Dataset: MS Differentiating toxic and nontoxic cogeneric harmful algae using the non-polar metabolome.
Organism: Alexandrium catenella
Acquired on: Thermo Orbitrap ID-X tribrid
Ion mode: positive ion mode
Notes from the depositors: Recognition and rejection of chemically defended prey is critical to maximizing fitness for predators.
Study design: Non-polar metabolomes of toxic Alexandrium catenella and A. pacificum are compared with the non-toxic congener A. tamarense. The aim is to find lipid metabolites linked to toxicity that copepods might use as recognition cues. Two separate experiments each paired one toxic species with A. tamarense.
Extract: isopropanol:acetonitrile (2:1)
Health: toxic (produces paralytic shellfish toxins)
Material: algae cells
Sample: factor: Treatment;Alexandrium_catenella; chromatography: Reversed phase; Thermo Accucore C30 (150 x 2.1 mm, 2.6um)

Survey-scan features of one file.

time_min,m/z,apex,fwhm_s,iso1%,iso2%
6.98,890.724,9.5e5,3,56,-
6.98,1651.288,9.2e5,2,136,60
6.98,1095.324,7.9e5,3,-,-
6.98,883.701,5.6e5,6,-,-
6.98,962.802,5.4e5,3,54,-
6.98,1082.328,5.0e5,3,86,55
6.98,900.699,4.5e5,7,-,-
6.98,855.590,4.3e5,3,-,-
6.98,950.792,4.2e5,4,69,-
6.99,861.680,4.0e6,3,-,-
6.99,1218.948,3.6e6,3,83,36
6.99,884.734,3.5e6,4,71,21
6.99,878.745,1.9e6,7,76,16
6.99,852.729,1.0e6,6,44,-
6.99,173.449,1.0e6,17,-,-
6.99,1002.776,1.0e6,6,83,-
6.99,981.831,8.4e5,8,-,-
6.99,940.760,6.2e5,4,83,-
6.99,954.810,4.8e5,3,-,-
6.99,1373.069,4.7e5,3,95,-
6.99,1754.338,4.7e5,3,-,-
6.99,1078.843,4.5e5,6,-,-
7.00,978.776,1.0e6,9,-,-
7.00,854.687,5.7e5,4,-,-
7.00,804.672,4.5e5,2,-,-
7.01,911.753,4.6e6,8,-,-
7.01,872.677,1.9e6,4,61,-
7.01,952.760,1.9e6,13,76,-
7.01,915.705,1.4e6,4,62,-
7.01,758.630,1.2e6,3,48,-
7.01,846.661,1.1e6,5,61,-
7.01,964.739,8.8e5,4,82,51
7.01,947.774,8.1e5,2,-,-
7.01,889.689,6.9e5,7,-,-
7.01,994.843,6.7e5,9,-,-
7.01,823.665,6.5e5,3,-,-
7.01,1574.971,5.7e5,2,-,-
7.01,892.797,5.1e5,4,-,-
7.01,458.420,5.0e5,11,-,-
7.01,930.773,4.7e5,7,-,-
7.02,782.666,3.1e6,4,64,-
7.02,808.703,2.3e6,4,51,13
7.02,796.682,2.3e6,3,56,-
7.02,941.663,1.9e6,4,64,-
7.02,712.588,1.7e6,4,47,-
7.02,904.760,1.6e6,3,-,-
7.02,928.739,1.1e6,4,76,-
7.02,878.781,1.0e6,4,55,-
7.02,868.703,9.3e5,4,-,-
7.02,863.616,6.7e5,3,52,-
7.02,892.703,6.4e5,3,-,-
7.02,695.561,5.3e5,3,-,-
7.02,1428.075,4.5e5,2,-,-
7.02,813.659,4.1e5,2,-,-
7.03,979.779,8.4e5,6,-,-
7.03,940.739,7.8e5,3,-,-
7.03,836.734,7.0e5,6,59,-
7.03,857.706,6.4e5,5,-,-
7.03,832.703,6.2e5,4,65,-
7.03,928.797,5.6e5,5,51,-
7.03,814.713,5.2e5,7,-,-
7.03,876.729,4.6e5,5,-,-
7.04,882.718,4.4e6,4,57,-
7.04,888.699,3.1e6,4,32,-
7.04,1020.802,2.6e6,4,66,31
7.04,952.797,2.1e6,5,69,23
7.04,959.732,1.6e6,4,67,-
7.04,942.755,1.6e6,4,45,-
7.04,1511.152,1.4e6,3,83,51
7.04,899.695,1.3e6,7,-,-
7.04,966.812,1.2e6,4,56,-
7.04,918.718,1.2e6,4,55,-
7.04,1200.959,1.1e6,4,78,-
7.04,980.827,1.1e6,5,-,-
7.04,1024.854,1.1e6,3,80,-
7.04,996.802,7.8e5,5,-,-
7.04,872.577,7.4e5,3,-,-
7.04,996.749,7.0e5,4,-,-
7.04,926.781,6.9e5,4,47,-
7.04,869.723,5.7e5,5,-,-
7.04,958.777,5.7e5,4,-,-
7.04,1367.404,5.5e5,2,104,-
7.04,843.707,5.2e5,6,-,-
7.04,1391.096,4.7e5,3,-,-
7.04,1074.829,4.6e5,4,-,-
7.05,884.734,2.8e6,4,-,-
7.05,1955.412,1.1e6,2,147,107
7.05,924.708,7.9e5,3,-,-
7.05,1907.406,6.2e5,3,60,-
7.05,1424.136,4.6e5,3,-,-
7.05,1050.869,4.1e5,3,-,-
7.06,974.724,4.0e6,4,78,23
7.06,478.389,3.3e6,24,37,-
7.06,990.754,2.5e6,4,-,-
7.06,1606.153,2.1e6,4,92,66
7.06,918.776,1.4e6,2,48,-
7.06,1931.412,1.1e6,3,113,-
7.06,1158.818,8.3e5,4,93,-
7.06,988.854,7.7e5,3,47,-
7.06,1339.042,6.1e5,4,56,-
7.06,985.747,6.0e5,4,-,-
7.06,1039.873,4.8e5,4,-,-
7.06,1007.652,4.4e5,4,-,-
7.07,1046.817,4.4e6,3,84,35
7.07,1124.834,3.5e6,4,88,33
7.07,978.812,2.1e6,4,73,-
7.07,898.692,1.6e6,4,-,-
7.07,902.745,1.3e6,5,62,-
7.07,1042.785,1.3e6,4,80,-
7.07,1103.773,1.2e6,4,-,-
7.07,992.827,1.1e6,4,82,-
7.07,860.734,9.9e5,5,68,-
7.07,1398.936,8.1e5,4,98,63
7.07,1018.786,7.5e5,3,-,-
7.07,1204.932,7.0e5,3,64,-
7.07,772.645,5.7e5,4,-,-
7.07,1028.770,5.4e5,4,74,-
7.07,995.846,5.0e5,7,-,-
7.07,913.689,4.9e5,4,60,-
7.07,1381.085,4.5e5,4,92,-
7.07,923.775,4.5e5,7,-,-
7.07,968.823,4.2e5,7,-,-
7.08,784.645,4.0e6,4,53,18
7.08,967.679,2.5e6,4,78,25
7.08,946.776,1.4e6,3,-,-
7.08,1379.105,1.3e6,4,86,53
7.08,810.661,1.2e6,5,54,15
7.08,822.661,1.0e6,3,45,-
7.08,916.739,8.0e5,4,-,-
7.08,1830.368,7.9e5,3,75,66
7.08,854.724,6.6e5,3,73,-
7.08,493.408,6.5e5,23,-,-
7.08,1704.322,6.2e5,2,-,-
7.08,1494.155,6.0e5,3,-,-
7.08,1805.364,5.4e5,4,116,-
7.08,942.703,4.1e5,5,143,-
7.08,1250.880,1.1e6,3,62,-
7.08,841.632,9.6e5,4,69,-
7.08,848.677,9.2e5,5,-,-
7.08,810.697,6.8e5,4,56,-
7.09,888.729,1.5e6,3,61,19
7.09,958.807,1.2e6,3,65,-
7.09,1170.343,8.3e5,3,84,-
7.09,536.577,8.2e5,4,53,-
7.09,804.672,7.2e5,4,73,-
7.09,1399.063,7.1e5,5,124,73
7.09,1156.347,5.3e5,4,-,-
7.09,888.765,4.8e5,3,-,-
7.09,946.807,4.3e5,3,71,-
7.10,1155.327,2.4e6,3,103,76
7.10,928.760,2.3e6,7,-,-
7.10,998.787,8.5e5,3,50,-
7.10,1395.101,7.4e5,3,103,-
7.10,932.792,6.7e5,4,77,-
7.10,913.671,6.6e5,5,132,-
7.10,1169.342,6.3e5,3,-,-
7.10,972.823,6.0e5,6,93,-
7.10,1520.161,5.2e5,3,-,-
7.11,1096.833,2.2e6,3,82,-
7.11,943.679,2.0e6,3,72,-
7.11,642.603,1.9e6,3,-,-
7.11,1017.694,1.6e6,3,90,-
7.11,492.405,1.6e6,15,-,-
7.11,1040.770,1.5e6,3,80,-
7.11,990.797,1.2e6,3,94,-
7.11,760.645,1.0e6,3,44,-
7.11,763.664,6.1e5,2,-,-
7.11,931.780,4.7e5,3,-,-
7.12,1008.802,3.8e6,3,73,27
7.12,1082.817,3.1e6,3,86,34
7.12,1022.817,2.8e6,3,59,28
7.12,859.700,1.8e6,3,-,-
7.12,966.755,1.7e6,3,77,-
7.12,1080.823,1.2e6,4,69,-
7.12,1232.885,8.8e5,6,93,43
7.12,909.716,7.4e5,3,50,-
7.12,832.739,7.2e5,3,-,-
7.12,950.723,6.4e5,3,58,-
7.12,647.559,6.0e5,2,-,-
7.13,904.760,3.9e6,4,60,63
7.13,1058.817,3.5e6,3,83,29
7.13,1072.833,2.6e6,2,82,-
7.13,885.716,2.5e6,3,-,-
7.13,950.838,2.3e6,3,52,-
7.13,878.745,2.0e6,4,59,-
7.13,1393.121,1.7e6,5,82,42
7.13,993.694,1.7e6,2,54,-
7.13,924.823,1.5e6,3,51,-
7.13,908.791,1.5e6,4,71,-
7.13,1018.864,1.3e6,3,82,-
7.13,920.770,1.3e6,7,85,-
7.13,1016.770,1.3e6,2,69,-
7.13,982.786,1.2e6,3,-,-
7.13,1341.079,1.1e6,4,94,-
7.13,964.854,1.0e6,3,79,-
7.13,1375.939,1.0e6,4,-,-
7.13,1028.791,7.9e5,4,63,-
7.13,924.708,7.6e5,3,-,-
7.13,883.770,7.3e5,2,-,-
7.13,975.805,5.6e5,2,-,-
